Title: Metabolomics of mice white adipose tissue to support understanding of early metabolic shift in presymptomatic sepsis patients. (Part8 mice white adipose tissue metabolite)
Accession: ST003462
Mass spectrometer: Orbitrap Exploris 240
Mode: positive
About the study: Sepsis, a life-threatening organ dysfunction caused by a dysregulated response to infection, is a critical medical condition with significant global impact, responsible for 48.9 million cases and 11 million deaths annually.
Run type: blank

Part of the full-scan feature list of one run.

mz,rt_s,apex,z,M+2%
255.158,541,7.6e4,-,-
193.159,541,6.9e4,-,-
72.044,542,8.4e4,-,-
293.209,542,1.9e5,-,-
226.217,542,8.1e4,-,-
253.143,543,1.5e5,-,-
223.169,543,1.1e5,-,-
600.698,543,1.1e5,-,-
115.039,544,1.4e5,-,-
366.865,544,9.8e4,-,-
149.961,544,9.3e4,-,-
355.215,544,3.4e5,-,-
415.247,544,2.9e5,-,-
659.482,544,2.7e5,2,-
183.174,544,2.4e5,-,-
399.179,544,2.0e5,-,-
393.297,544,1.2e5,-,-
543.340,544,1.1e5,-,-
165.091,544,9.9e4,-,-
135.117,544,9.4e4,-,-
246.178,544,7.8e4,-,-
491.309,544,7.5e4,-,-
375.255,545,4.0e5,-,-
406.297,545,3.7e5,-,-
316.321,545,2.6e5,-,-
394.316,545,1.9e5,-,-
410.292,545,1.6e5,-,-
422.348,545,1.5e5,-,-
513.322,545,1.4e5,-,-
396.240,545,1.3e5,-,-
92.811,545,1.1e5,-,-
403.233,545,1.0e5,-,-
239.200,545,1.0e5,-,-
213.160,545,8.2e4,-,-
411.253,546,1.9e5,-,-
356.248,546,1.8e5,-,-
131.070,546,1.6e5,-,-
538.145,546,1.4e5,-,-
99.044,546,1.1e5,-,-
287.149,546,8.4e4,-,-
332.860,546,1.1e5,-,-
193.143,546,1.0e5,-,-
189.112,547,1.0e5,-,-
503.822,547,9.7e4,-,-
198.185,547,9.4e4,-,-
98.079,547,7.4e4,-,-
579.361,547,7.3e4,-,-
249.206,547,7.2e4,-,-
592.128,548,2.4e5,-,-
225.132,548,1.0e5,-,-
363.320,548,4.4e5,1,-
421.323,548,3.3e5,1,-
345.309,548,1.0e5,-,-
689.492,548,1.0e5,-,-
372.893,548,8.8e4,-,-
237.185,549,8.9e4,-,-
137.096,549,8.7e4,-,-
183.138,549,7.6e4,-,-
686.439,549,7.3e4,-,-
654.259,550,1.0e5,-,-
127.075,550,9.1e4,-,-
236.072,550,8.0e4,-,-
264.253,550,1.1e5,-,-
179.107,550,8.6e4,-,-
255.158,550,6.1e4,-,-
172.170,550,5.9e4,-,-
354.270,550,5.8e4,-,-
616.463,551,1.6e5,-,-
572.437,551,1.3e5,-,-
190.077,551,9.9e4,-,-
361.327,551,9.6e4,-,-
699.266,551,9.4e4,-,-
709.285,551,9.2e4,-,-
215.126,551,8.2e4,-,-
294.920,551,7.9e4,-,-
207.159,551,7.4e4,-,-
109.065,551,7.0e4,-,-
255.232,552,3.6e5,-,-
467.205,552,2.9e5,-,-
445.224,552,2.1e5,-,-
528.411,552,2.0e5,-,-
458.181,552,1.7e5,-,-
350.327,552,1.5e5,-,-
463.136,552,1.5e5,-,-
237.221,552,1.3e5,-,-
311.116,552,1.3e5,-,-
111.080,552,8.6e4,-,-
376.298,552,8.5e4,-,-
193.159,552,7.1e4,-,-
144.983,552,6.0e4,-,-
326.378,552,3.5e5,-,-
341.267,552,1.8e5,-,-
213.185,552,1.8e5,-,-
195.174,552,1.3e5,-,-
313.236,552,1.0e5,-,-
193.122,552,9.0e4,-,-
177.164,552,7.8e4,-,-
129.055,552,7.2e4,-,-
376.342,552,6.7e4,-,-
484.384,553,2.4e5,-,-
667.478,553,1.2e5,-,-
295.226,553,1.1e5,-,-
290.926,553,7.8e4,-,-
343.296,553,7.3e4,-,-
396.332,554,3.8e5,1,-
189.978,554,9.4e4,-,-
244.191,554,8.2e4,-,-
325.199,554,6.8e4,-,-
437.374,554,2.0e5,-,-
300.290,554,1.9e5,-,-
214.217,554,1.7e5,-,-
438.379,554,1.2e5,-,-
267.195,555,1.4e5,-,-
226.217,555,1.7e5,-,-
85.101,555,1.5e5,-,-
197.154,555,1.1e5,-,-
293.209,555,9.9e4,-,-
99.080,555,9.3e4,-,-
144.065,555,7.3e4,-,-
95.085,556,4.3e5,-,-
109.101,556,4.2e5,-,-
323.200,556,3.8e5,-,-
201.185,556,3.6e5,-,-
415.210,556,3.3e5,-,-
372.347,556,2.7e5,-,-
375.146,556,2.6e5,-,-
337.216,556,2.0e5,-,-
123.117,556,1.9e5,-,-
332.261,556,1.8e5,-,-
377.254,556,1.7e5,-,-
315.233,556,1.6e5,-,-
317.248,556,1.6e5,-,-
394.329,556,1.5e5,-,-
115.039,556,1.3e5,-,-
408.296,556,1.2e5,-,-
97.101,556,1.1e5,-,-
143.070,556,8.6e4,-,-
310.238,557,3.2e5,-,-
306.264,557,3.2e5,-,-
637.468,557,3.0e5,2,-
215.200,557,1.9e5,-,-
237.148,557,1.2e5,-,-
103.075,557,1.0e5,-,-
654.332,557,9.4e4,-,-
185.154,557,9.2e4,-,-
67.054,557,9.1e4,-,-
72.044,557,8.4e4,-,-
233.190,558,3.7e5,-,-
394.353,558,1.4e5,-,-
113.096,558,8.4e4,-,-
645.466,558,1.6e5,2,-
86.060,559,8.6e4,-,-
564.359,559,8.1e4,-,-
150.027,559,7.6e4,-,-
503.822,559,8.1e4,-,-
214.216,560,1.8e5,-,-
255.158,560,6.6e4,-,-
187.133,560,6.6e4,-,-
272.258,561,1.0e5,-,-
281.912,561,8.7e4,-,-
70.065,561,8.2e4,-,-
136.990,561,8.0e4,-,-
135.117,561,7.9e4,-,-
139.112,561,7.2e4,-,-
190.988,561,7.1e4,-,-
407.337,562,1.8e5,-,-
115.039,562,1.4e5,-,-
89.085,562,9.4e4,-,-
188.128,562,8.5e4,-,-
163.075,562,7.7e4,-,-
440.358,563,7.8e4,-,-
125.032,563,6.6e4,-,-
623.452,563,1.6e5,-,-
237.185,563,7.3e4,-,-
70.073,563,6.7e4,-,-
153.127,563,5.9e4,-,-
253.216,564,1.8e5,-,-
123.092,564,1.1e5,-,-
235.206,564,1.1e5,-,-
355.285,564,9.6e4,-,-
513.322,564,7.4e4,-,-
601.375,564,6.9e4,-,-
377.346,565,2.2e5,-,-
329.280,565,1.4e5,-,-
179.107,565,9.9e4,-,-
293.209,565,7.5e4,-,-
741.459,565,2.0e5,2,-
443.241,565,1.0e5,-,-
293.173,566,2.3e5,-,-
473.345,566,2.2e5,-,-
288.216,566,2.1e5,-,-
413.251,566,1.5e5,-,-
763.472,566,1.4e5,-,-
373.259,566,1.4e5,-,-
623.954,566,1.1e5,-,-
243.195,566,7.8e4,-,-
287.269,566,7.0e4,-,-
719.445,567,2.7e5,2,-
390.358,567,1.6e5,-,-
402.339,567,1.2e5,-,-
337.272,567,8.0e4,-,-
67.054,567,7.2e4,-,-
193.159,567,6.7e4,-,-
697.432,567,4.1e5,2,-
344.226,567,3.5e5,-,-
393.309,567,2.4e5,-,-
364.227,567,2.3e5,-,-
267.268,567,1.6e5,-,-
349.181,567,1.4e5,-,-
72.044,567,1.0e5,-,-
298.274,567,8.0e4,-,-
420.318,567,7.5e4,-,-
113.096,567,7.4e4,-,-
225.184,568,9.8e4,-,-
507.793,568,8.0e4,-,-
244.227,569,7.8e4,-,-
615.455,569,2.6e5,2,-
137.096,569,9.3e4,-,-
253.143,570,8.6e4,-,-
253.180,571,9.6e4,-,-
249.206,571,9.3e4,-,-
495.223,571,9.0e4,-,-
285.298,571,8.2e4,-,-
213.160,571,7.5e4,-,-
601.440,571,1.9e5,2,-
520.333,571,9.1e4,-,-
291.195,571,8.7e4,-,-
199.126,571,8.2e4,-,-
616.462,572,2.5e5,-,-
660.489,572,1.9e5,-,-
526.431,572,7.9e4,-,-
269.209,573,2.3e5,-,-
572.437,573,2.0e5,-,-
434.276,573,1.5e5,-,-
294.920,573,9.0e4,-,-
193.122,573,8.0e4,-,-
280.225,573,3.0e5,-,-
528.411,573,2.5e5,-,-
361.222,573,2.2e5,-,-
264.253,573,2.2e5,-,-
85.101,573,1.1e5,-,-
273.097,573,1.0e5,-,-
255.158,573,8.0e4,-,-
484.384,574,3.1e5,-,-
467.875,574,7.5e4,-,-
213.185,574,7.4e4,-,-
433.274,575,4.4e5,-,-
440.358,575,2.8e5,-,-
535.335,575,1.1e5,-,-
513.321,575,1.1e5,-,-
313.178,575,6.6e4,-,-
308.279,575,3.6e5,-,-
396.332,575,2.6e5,-,-
335.279,575,2.6e5,-,-
352.306,575,2.5e5,-,-
408.253,575,1.8e5,-,-
491.309,575,1.1e5,-,-
490.801,575,1.0e5,-,-
143.070,575,8.5e4,-,-
70.065,575,7.9e4,-,-
98.079,575,7.6e4,-,-
579.426,576,1.7e5,2,-
298.310,576,9.7e4,-,-
237.221,576,7.2e4,-,-
424.761,576,6.7e4,-,-
297.242,577,1.4e5,-,-
293.209,577,9.1e4,-,-
127.112,577,8.1e4,-,-
144.066,577,7.7e4,-,-
724.451,577,4.0e5,1,-
341.172,577,2.4e5,-,-
644.494,577,2.1e5,-,-
280.264,577,1.3e5,-,-
370.331,577,1.1e5,-,-
468.787,577,1.0e5,-,-
469.293,577,9.9e4,-,-
111.080,577,9.5e4,-,-
187.133,577,7.1e4,-,-
320.243,578,1.7e5,-,-
298.274,578,1.3e5,-,-
446.774,578,1.1e5,-,-
600.698,578,8.9e4,-,-
380.301,578,8.2e4,-,-
244.227,578,8.2e4,-,-
548.452,578,6.5e4,-,-
433.776,579,2.2e5,-,-
241.216,579,1.9e5,-,-
105.070,579,9.6e4,-,-
446.801,579,7.5e4,-,-
387.274,579,2.2e5,-,-
768.477,579,1.7e5,-,-
452.280,579,1.7e5,-,-
688.521,579,1.2e5,-,-
436.327,579,8.3e4,-,-
109.065,579,8.2e4,-,-
518.812,579,7.3e4,-,-
184.133,579,6.1e4,-,-
259.238,580,1.8e5,-,-
298.347,580,1.2e5,-,-
443.241,580,9.0e4,-,-
127.075,580,8.9e4,-,-
135.117,580,8.1e4,-,-
86.060,580,8.0e4,-,-
153.127,580,7.1e4,-,-
630.391,580,7.0e4,-,-
557.414,580,1.6e5,-,-
268.227,580,7.9e4,-,-
675.419,580,6.9e4,-,-
397.304,581,3.9e5,2,-
310.208,581,2.9e5,-,-
496.306,581,2.6e5,-,-
199.133,581,2.3e5,-,-
139.112,581,2.0e5,-,-
301.216,581,1.5e5,-,-
260.194,581,8.6e4,-,-
249.206,581,7.5e4,-,-
143.107,581,7.0e4,-,-
593.442,582,2.8e5,2,-
325.178,582,2.1e5,-,-
121.101,582,1.2e5,-,-
89.071,582,9.0e4,-,-
103.075,582,8.0e4,-,-
327.078,582,9.4e4,-,-
441.330,583,1.9e5,-,-
237.185,583,6.7e4,-,-
218.211,583,6.1e4,-,-
332.279,584,9.9e4,-,-
637.468,584,8.9e4,-,-
497.309,584,8.8e4,-,-
296.899,584,8.5e4,-,-
163.075,584,8.1e4,-,-
415.211,584,7.4e4,-,-
139.075,584,7.3e4,-,-
70.073,584,1.1e5,-,-
287.238,584,1.1e5,-,-
129.055,584,9.0e4,-,-
540.332,585,3.8e5,1,-
444.362,585,3.1e5,-,-
394.330,585,1.9e5,-,-
177.112,585,1.7e5,-,-
115.039,585,1.4e5,-,-
267.231,585,8.4e4,-,-
365.303,585,7.7e4,-,-
503.799,585,6.5e4,-,-
123.092,586,1.1e5,-,-
244.191,586,9.0e4,-,-
557.915,586,9.6e4,-,-
343.296,587,2.0e5,-,-
297.279,587,7.8e4,-,-
267.194,588,1.6e5,-,-
70.065,588,8.0e4,-,-
380.337,588,6.6e4,-,-
528.767,588,6.8e4,-,-
227.201,589,2.8e5,-,-
406.121,589,2.4e5,-,-
209.190,589,1.8e5,-,-
183.174,589,7.7e4,-,-
326.147,589,7.1e4,-,-
526.431,589,7.0e4,-,-
106.086,589,5.7e4,-,-
284.267,589,5.4e4,-,-
535.400,590,1.2e5,2,-
244.227,590,1.2e5,-,-
233.190,590,8.9e4,-,-
125.032,590,8.0e4,-,-
67.054,590,8.0e4,-,-
199.126,590,7.7e4,-,-
143.070,590,6.9e4,-,-
369.384,590,6.9e4,-,-
288.290,590,6.3e4,-,-
195.101,590,5.8e4,-,-
202.144,590,5.3e4,-,-
144.983,590,9.4e4,-,-
97.101,590,7.8e4,-,-
479.371,590,7.2e4,-,-
158.962,590,5.3e4,-,-
339.214,591,1.1e5,-,-
183.138,591,7.3e4,-,-
328.012,591,6.4e4,-,-
383.141,592,2.5e5,-,-
299.222,592,1.2e5,-,-
518.813,592,7.7e4,-,-
287.269,592,7.2e4,-,-
240.232,592,9.5e4,-,-
73.969,592,6.0e4,-,-
158.118,592,5.3e4,-,-
301.237,593,1.4e5,-,-
89.964,593,8.1e4,-,-
481.817,594,7.8e4,-,-
106.086,594,6.2e4,-,-
469.296,594,8.5e4,-,-
257.247,594,6.8e4,-,-
315.253,594,6.7e4,-,-
564.359,594,6.0e4,-,-
133.959,594,5.4e4,-,-
571.429,595,2.8e5,2,-
289.237,595,1.7e5,-,-
311.219,595,1.2e5,-,-
337.272,595,7.4e4,-,-
154.123,595,7.4e4,-,-
